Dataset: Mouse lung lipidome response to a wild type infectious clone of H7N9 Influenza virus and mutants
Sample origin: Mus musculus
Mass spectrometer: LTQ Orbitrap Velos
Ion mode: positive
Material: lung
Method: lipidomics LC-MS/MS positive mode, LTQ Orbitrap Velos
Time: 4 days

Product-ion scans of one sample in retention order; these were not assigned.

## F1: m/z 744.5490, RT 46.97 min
mass/charge  Relative [%]
184.0107  100
620.6173  4
684.5161  14
685.5377  20
726.6093  3

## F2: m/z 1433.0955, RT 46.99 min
mass/charge  Relative [%]
703.5759  57
717.7031  4
730.5486  83
731.3562  3
744.6483  7
886.6855  2
913.6178  100
914.5526  2
1081.3728  10
1082.0446  3
1173.0151  7

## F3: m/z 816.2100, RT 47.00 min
mass/charge  Relative [%]
183.9969  59
185.1887  4
207.1600  3
297.1578  5
402.4406  4
414.3684  4
504.4345  3
518.3229  6
546.3164  3
609.5961  12
627.4841  3
628.6722  6
629.5992  8
630.7062  38
631.6399  62
673.6732  9
674.6212  100
675.5729  72
729.0977  3
731.4302  5
756.5656  16
757.5623  16
758.7477  10
772.5957  4
783.6595  4
797.7188  29
798.6675  25
799.7487  3

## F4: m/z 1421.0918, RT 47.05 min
mass/charge  Relative [%]
685.7281  2
703.6293  57
717.6506  4
718.6064  71
732.7225  7
901.6371  100
902.5793  2

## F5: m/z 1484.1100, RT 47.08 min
mass/charge  Relative [%]
685.7734  3
702.8540  2
703.6660  45
704.6024  38
717.6991  3
718.7140  3
780.6112  71
781.6339  75
782.4835  3
794.6261  8
795.7177  8
963.6926  81
964.6840  100
965.3748  4
1425.3160  3

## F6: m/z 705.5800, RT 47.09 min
mass/charge  Relative [%]
124.9993  3
184.0723  100
185.0760  28
186.0768  10

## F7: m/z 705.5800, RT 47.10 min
mass/charge  Relative [%]
184.0409  100
185.0198  30
185.9913  14
687.6169  20

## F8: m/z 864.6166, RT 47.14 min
mass/charge  Relative [%]
184.0132  19
355.0264  6
402.4804  8
415.2973  4
522.6167  4
538.3127  5
623.8414  6
624.6097  6
625.6206  18
628.7490  4
651.5801  5
665.8616  6
679.6720  72
697.5657  4
723.6075  29
766.8790  6
772.6763  4
779.6757  9
788.6779  7
793.6785  5
801.8375  5
804.6215  13
805.6057  14
806.6777  100
828.7024  6
832.5704  5
846.6251  81
847.7371  14

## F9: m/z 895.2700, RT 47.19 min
mass/charge  Relative [%]
507.3148  15
579.6165  14
583.2578  13
592.6797  13
601.0880  12
613.6558  24
621.6603  22
635.6647  19
651.5345  13
666.8506  14
684.8781  12
700.6284  17
709.8853  16
710.6814  50
767.6274  14
771.6295  17
779.6049  16
796.5314  19
806.8729  20
820.5939  21
832.5764  13
834.7700  42
835.6637  66
859.8605  35
860.8198  18
863.6625  38
876.8156  100
877.9895  24

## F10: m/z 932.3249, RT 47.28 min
mass/charge  Relative [%]
212.1756  6
287.0110  23
308.0851  7
310.1206  70
313.2945  9
333.3369  22
500.4651  9
522.4214  8
586.5150  6
623.6367  100
624.5729  6
627.6355  76
648.5103  12
673.5507  7
693.8511  7
703.6814  22
713.1107  6
802.6869  9
816.7762  6
871.7202  6
872.8292  10
873.7825  14
874.8254  8
888.3160  8
896.7668  8
913.5784  6
914.7793  38
923.0865  6

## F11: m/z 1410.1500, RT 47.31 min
mass/charge  Relative [%]
367.1949  3
686.6008  3
687.6980  4
688.7719  2
703.6642  45
704.6262  92
705.6530  100
706.6487  98
707.6376  45
708.6067  4
718.7500  6
719.7073  3
720.8748  5
809.8363  2
886.7920  9
887.7679  39
888.7491  68
889.7251  98
890.6582  63
891.4475  3
1351.2379  3
1392.1472  2

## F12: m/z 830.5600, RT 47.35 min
mass/charge  Relative [%]
184.0045  100
502.4341  2
645.6120  8
646.5737  3
769.5598  5
770.5049  21
771.4690  14
772.5798  4
794.7352  2
811.6844  6
812.6621  20
813.6353  3

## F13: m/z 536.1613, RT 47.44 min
mass/charge  Relative [%]
147.0650  3
149.0441  60
167.0545  13
184.0724  9
221.0832  13
223.0623  9
225.0416  6
239.0937  6
281.0499  73
283.0282  2
299.0604  100
326.9639  7
341.0164  9
344.9747  30
355.0679  3
359.0269  15
415.0346  33
500.4797  5
518.4897  3

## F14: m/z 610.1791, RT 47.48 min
mass/charge  Relative [%]
147.0645  2
149.0442  27
167.0547  6
184.0724  15
221.0833  35
225.0416  5
239.0939  18
266.9977  7
268.9762  2
281.0499  19
283.2618  4
285.0084  54
299.0603  26
326.9640  3
339.0375  3
344.9753  8
355.0682  100
400.9830  18
415.0355  7
418.9933  10

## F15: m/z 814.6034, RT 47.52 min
mass/charge  Relative [%]
184.0377  13
627.6191  8
628.5974  11
629.6072  100
673.5704  35
756.6244  24
796.7635  7

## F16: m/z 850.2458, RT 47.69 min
mass/charge  Relative [%]
184.0385  23
266.8878  15
281.0079  18
341.0706  7
355.0359  100
371.1015  26
402.3234  7
429.0117  27
445.1129  32
463.1479  6
503.0951  27
512.3546  56
519.1659  7
577.2022  12
627.5723  5
651.5677  11
665.5635  42
667.6820  6
763.4854  8
768.6461  9
790.5962  24
791.6218  19
792.5681  4
799.1278  10
814.6116  36
815.2611  95
831.5894  31
832.7008  80

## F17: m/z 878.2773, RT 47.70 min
mass/charge  Relative [%]
183.9630  13
267.0834  7
281.1093  27
297.1249  6
306.0064  5
341.0211  16
355.0612  100
355.6845  4
371.0365  28
429.1611  24
445.1790  35
503.1520  28
519.1900  9
577.1586  12
623.5848  12
652.4934  7
653.6521  4
693.5687  11
695.6859  7
776.6864  6
791.5271  9
798.7623  4
815.1569  55
818.5304  22
819.5645  57
859.6881  12
860.6177  32
861.4601  6

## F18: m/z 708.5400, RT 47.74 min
mass/charge  Relative [%]
124.9994  3
184.0726  100
185.0762  26
186.0770  12

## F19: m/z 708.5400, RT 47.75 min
mass/charge  Relative [%]
184.0205  100
185.0202  31
186.0034  13

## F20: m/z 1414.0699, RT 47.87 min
mass/charge  Relative [%]
706.6213  59
707.5773  100
708.5400  57
720.5668  8
721.5808  15
722.5657  8
889.6055  3
890.6339  6
891.6006  5
1355.0549  5

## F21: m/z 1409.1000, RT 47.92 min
mass/charge  Relative [%]
703.5944  63
706.5535  75
717.6316  4
720.6167  7
889.6074  100
1350.2026  2

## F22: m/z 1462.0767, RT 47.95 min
mass/charge  Relative [%]
706.5884  83
707.5338  2
720.6278  12
756.6090  100
757.5734  2
770.6362  13
889.7399  4
939.7920  6
1403.1654  5

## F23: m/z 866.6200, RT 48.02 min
mass/charge  Relative [%]
184.0562  43
506.2944  9
540.6244  6
568.3639  8
581.1581  6
625.6521  6
659.6541  6
681.5862  100
718.5690  9
725.3503  7
743.6882  6
776.7361  7
779.6637  8
790.4640  6
803.1869  8
803.8063  6
806.5004  9
807.5651  43
808.7135  47
813.5894  8
830.5443  8
831.3888  9
834.6154  11
836.5688  12
846.8063  6
848.0183  8
848.6937  51
849.7549  8

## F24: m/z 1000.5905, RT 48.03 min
mass/charge  Relative [%]
263.0029  20
320.0786  23
344.3791  11
358.2274  23
374.0972  13
403.3851  10
418.2211  12
523.6648  20
525.6112  28
616.4616  12
627.6898  18
663.7591  20
728.6661  13
730.3926  17
731.5349  10
748.6799  18
784.3748  23
806.7260  51
813.9022  10
817.7919  45
924.6550  14
927.9348  15
939.9514  22
940.7921  27
941.8250  12
954.7706  10
968.8973  20
982.8302  100

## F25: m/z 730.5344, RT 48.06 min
mass/charge  Relative [%]
184.0325  100
546.5193  4
547.4945  5
669.4965  2
670.5117  27
671.5175  48
672.1233  2
712.7069  3

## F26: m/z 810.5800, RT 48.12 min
mass/charge  Relative [%]
183.9864  100
184.9934  39
185.9748  32
186.9487  6
728.5349  8
792.5514  2

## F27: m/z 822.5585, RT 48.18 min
mass/charge  Relative [%]
183.9909  92
198.0082  5
300.0657  4
450.2984  7
478.3475  9
496.4671  5
506.2404  3
566.3722  3
637.6670  5
638.6729  8
639.5688  9
651.5803  3
761.7181  2
762.6063  43
763.5635  29
804.6099  100
805.5986  4

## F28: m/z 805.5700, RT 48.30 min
mass/charge  Relative [%]
184.0147  100
184.8349  3
478.3903  4
496.4728  3
548.4766  2
622.6118  3
624.4922  3
745.5906  14
746.6112  15

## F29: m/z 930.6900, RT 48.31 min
mass/charge  Relative [%]
287.0179  12
308.0125  56
388.3704  8
478.2255  10
524.1946  10
530.4374  7
550.4086  42
625.5615  7
648.1082  8
674.2385  31
678.6258  7
701.5854  6
706.6660  14
707.6763  18
758.5596  7
761.3898  12
811.4122  8
814.2570  8
848.8107  9
850.8282  8
853.6123  7
870.6399  69
871.5370  19
872.6010  18
888.0182  12
894.8330  9
912.6464  100
921.5525  10

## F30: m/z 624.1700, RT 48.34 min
mass/charge  Relative [%]
184.0501  100
185.0729  13
197.0614  13
207.0616  9
221.0284  30
227.0130  10
263.1709  9
273.1646  10
287.2250  13
295.1620  47
313.2493  60
321.1912  9
351.3695  12
369.1716  24
439.3672  23
477.5467  11
496.3764  31
505.5507  13
507.8189  10
512.4258  11
561.6522  40
564.7650  14
565.5031  13
567.3566  32
568.3523  18
606.1909  55
607.2549  35
612.8187  9

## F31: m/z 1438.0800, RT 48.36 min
mass/charge  Relative [%]
706.5862  86
707.5685  3
720.6248  13
732.5681  100
733.5038  2
746.6285  14
889.6497  6
915.6218  6
1379.0604  5

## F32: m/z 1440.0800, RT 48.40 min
mass/charge  Relative [%]
706.6206  64
707.6074  89
708.6002  48
720.6366  10
721.6382  14
722.6224  10
732.6201  55
733.6362  100
734.6167  64
746.6187  7
747.6746  15
748.7263  9
889.6875  3
890.7395  6
891.7123  5
916.7443  6
917.7494  5
1381.0850  10

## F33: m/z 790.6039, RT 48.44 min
mass/charge  Relative [%]
184.0255  25
605.5728  98
606.6066  2
610.6653  2
649.5554  100
731.6036  2
732.6162  29
772.5559  4

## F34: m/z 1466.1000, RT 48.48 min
mass/charge  Relative [%]
732.6251  63
733.5994  100
734.5791  58
746.5995  8
747.6147  14
748.6249  9
915.6912  3
916.6682  7
917.6727  4
1407.1227  6

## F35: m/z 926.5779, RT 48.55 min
mass/charge  Relative [%]
262.1802  20
264.2895  15
423.2309  12
549.2092  10
551.4678  15
568.3517  10
584.5843  11
585.4120  16
602.8016  22
634.4542  16
666.7948  12
726.6188  13
732.6329  61
741.4047  11
800.4556  10
812.6635  16
826.7834  9
827.5482  17
850.5857  11
852.6796  23
866.5503  14
867.5558  26
872.6759  16
890.7189  21
891.6862  12
908.0524  29
908.7013  100
909.5760  16

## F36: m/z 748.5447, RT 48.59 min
mass/charge  Relative [%]
184.0248  100
364.3016  2
365.3403  2
492.3364  2
496.3742  2
564.5413  5
565.5345  6
577.5231  2
688.5303  27
689.5513  23
730.5950  50
731.5688  2

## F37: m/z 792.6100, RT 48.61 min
mass/charge  Relative [%]
183.9686  21
606.6453  3
607.5750  15
623.5339  100
624.5038  4
650.7162  2
651.5597  18
732.8600  3
733.5299  8
734.6105  15
754.5929  2
774.5490  11

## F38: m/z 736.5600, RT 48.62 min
mass/charge  Relative [%]
124.9993  7
127.0036  2
184.0725  100
185.0761  38
186.0769  39
187.0804  10

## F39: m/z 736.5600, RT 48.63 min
mass/charge  Relative [%]
183.9764  100
184.9801  49
185.9671  53
186.9807  14
187.9572  3
677.4500  9
718.6237  4

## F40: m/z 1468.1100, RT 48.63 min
mass/charge  Relative [%]
124.9994  5
184.0726  100
185.0762  22
186.0770  11

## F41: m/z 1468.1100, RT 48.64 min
mass/charge  Relative [%]
732.6270  29
733.6101  76
734.6011  100
735.5918  76
736.5847  25
746.6498  4
747.6469  11
748.6000  15
749.6158  11
750.6337  5
916.6473  2
917.6990  6
918.6588  5
919.6899  4
1409.1650  9

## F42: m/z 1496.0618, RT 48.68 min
mass/charge  Relative [%]
732.5867  76
733.5994  97
746.6183  31
747.8976  19
748.6854  39
749.6465  28
764.6587  96
765.6329  100
778.6266  12
779.6622  14
790.7147  8
791.6383  28
868.3124  6
915.5750  8
918.8051  7
1002.3652  11
1003.5497  9
1116.3187  6
1130.1598  44
1130.7954  46
1131.4937  97
1222.9829  19
1314.0852  8
1335.4973  5
1369.9150  6
1437.2424  7
1438.1270  35
1479.4397  8

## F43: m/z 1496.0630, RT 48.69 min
mass/charge  Relative [%]
476.4016  7
600.0792  2
704.5028  2
706.6783  5
730.6492  5
732.6021  94
733.6218  12
746.7108  19
748.6349  53
749.7642  4
762.7161  17
763.7394  11
764.6462  100
765.4528  2
778.7474  8
790.6604  5
855.4961  5
915.7759  5
947.7610  7
1001.9529  6
1002.7595  3
1129.6990  25
1130.4114  24
1394.0996  3
1435.2207  2
1436.4709  2
1437.2379  11
1478.0787  5

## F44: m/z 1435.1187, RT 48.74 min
mass/charge  Relative [%]
703.6309  60
717.7474  4
729.6366  2
732.6190  73
746.6207  7
886.8533  2
915.6577  100
916.4611  4

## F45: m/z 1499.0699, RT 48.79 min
mass/charge  Relative [%]
477.4623  7
706.3717  6
732.6478  52
733.6047  81
734.5164  13
735.5778  10
746.6410  27
747.7135  14
749.5925  11
750.6101  40
751.6781  14
756.2343  10
764.6563  11
765.6067  28
766.5834  78
767.6833  100
780.6793  9
781.7197  18
792.7058  7
793.8600  10
915.7733  11
950.6570  9
952.9149  7
1132.1559  32
1133.1935  41
1133.8748  10
1440.0621  26
1481.2578  13

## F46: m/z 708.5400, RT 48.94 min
mass/charge  Relative [%]
124.9993  3
184.0725  100
185.0762  26
186.0769  11

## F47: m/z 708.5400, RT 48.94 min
mass/charge  Relative [%]
183.9981  100
184.9870  32
186.0063  14

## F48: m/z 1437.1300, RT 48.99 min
mass/charge  Relative [%]
703.7800  3
704.7415  4
705.6938  69
719.6405  6
732.6245  96
733.6045  11
734.6803  3
746.7339  9
888.7261  3
915.6826  100
916.7029  8
917.8114  5
1378.2998  2

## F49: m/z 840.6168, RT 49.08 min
mass/charge  Relative [%]
627.5767  6
653.7212  3
654.6207  5
655.5901  100
699.5616  35
780.6250  2
782.5945  44
805.2812  2
822.6705  4
823.6362  2

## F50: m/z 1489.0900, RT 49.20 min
mass/charge  Relative [%]
572.5564  2
696.5330  3
697.6078  3
705.7673  11
706.6201  78
707.6006  60
720.6466  10
721.6173  8
732.6595  13
733.6870  8
746.6967  4
747.7194  3
754.6617  9
755.6096  14
756.6506  23
757.6176  18
782.6433  89
783.6240  100
784.5864  16
796.6673  10
797.6509  15
889.8975  3
890.7040  3
965.6808  14
966.6925  26
967.6969  16
1430.1481  10

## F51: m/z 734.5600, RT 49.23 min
mass/charge  Relative [%]
184.0300  100
185.0128  33
186.0547  13
